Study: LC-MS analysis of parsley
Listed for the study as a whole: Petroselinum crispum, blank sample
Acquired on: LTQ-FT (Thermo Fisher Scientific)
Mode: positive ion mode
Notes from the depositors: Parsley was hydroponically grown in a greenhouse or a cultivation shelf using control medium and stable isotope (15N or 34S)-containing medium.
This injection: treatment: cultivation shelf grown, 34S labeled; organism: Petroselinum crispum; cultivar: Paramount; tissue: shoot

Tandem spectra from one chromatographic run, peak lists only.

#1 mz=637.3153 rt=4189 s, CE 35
315.1679 17% | 361.2007 65% | 362.2551 12% | 387.2355 12% | 404.1707 16% |
425.2191 100% | 453.3289 46% | 490.2932 12% | 507.2079 89% | 508.3660 19%

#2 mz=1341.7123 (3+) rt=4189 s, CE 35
979.4570 52% | 1084.8790 100% | 1116.9310 29% | 1196.0380 47% | 1292.7869 31% |
1316.3931 55% | 1323.5184 29% | 1325.1660 36% | 1371.7037 91% | 1619.4935 57%

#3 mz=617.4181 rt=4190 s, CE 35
195.2518 5% | 221.1304 16% | 223.0988 5% | 225.1753 6% | 391.2607 5% |
511.2930 6% | 525.4734 100% | 581.6484 9% | 598.5652 6% | 599.4670 46%

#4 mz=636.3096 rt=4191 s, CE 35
210.9991 10% | 296.9826 11% | 315.1840 21% | 361.2484 82% | 387.3523 21% |
404.2589 17% | 425.3121 10% | 490.3583 11% | 507.2211 100% | 561.3707 19%

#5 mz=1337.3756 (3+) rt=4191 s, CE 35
715.2581 44% | 773.0825 21% | 971.8713 85% | 1143.5022 26% | 1274.6742 47% |
1373.9309 36% | 1619.5813 100%

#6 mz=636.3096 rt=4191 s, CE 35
315.1643 25% | 361.1979 61% | 362.2151 16% | 387.3018 12% | 404.1783 17% |
425.2206 100% | 453.2629 51% | 490.2773 11% | 507.2216 89% | 508.3427 24%

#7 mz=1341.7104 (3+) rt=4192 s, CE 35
1011.4508 21% | 1268.8608 100% | 1326.7122 21% | 1420.6471 55% | 1504.0294 68% |
1561.7209 30% | 1609.5461 53% | 1610.3556 32% | 1620.2600 98% | 1721.7273 71%

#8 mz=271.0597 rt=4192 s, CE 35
119.0502 12% | 152.9705 75% | 154.1395 9% | 159.0773 22% | 203.0829 26% |
211.0918 11% | 225.0734 16% | 228.9787 58% | 243.0846 33% | 253.1948 100%

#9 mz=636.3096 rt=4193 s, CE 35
297.1395 13% | 315.1298 28% | 361.2809 91% | 387.3962 18% | 404.2760 22% |
425.1854 14% | 506.4981 12% | 507.2669 100% | 561.4616 13% | 617.7514 13%

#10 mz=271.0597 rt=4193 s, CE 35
145.0206 13% | 152.9514 88% | 159.0897 19% | 162.9890 11% | 203.1754 17% |
211.0710 12% | 225.1708 22% | 229.1051 39% | 243.1441 13% | 253.1852 100%

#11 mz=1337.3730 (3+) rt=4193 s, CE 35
536.5929 31% | 866.8006 51% | 1067.9211 32% | 1123.0692 36% | 1135.6190 32% |
1216.1697 46% | 1322.3627 50% | 1618.5114 100% | 1879.2274 36% | 1993.9930 31%

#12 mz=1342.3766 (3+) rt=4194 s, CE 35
915.4510 41% | 1055.2170 47% | 1081.6243 39% | 1097.0034 100% | 1221.5887 47% |
1282.9237 80% | 1305.6865 37% | 1477.2939 33% | 1610.6432 52% | 1619.1378 25%
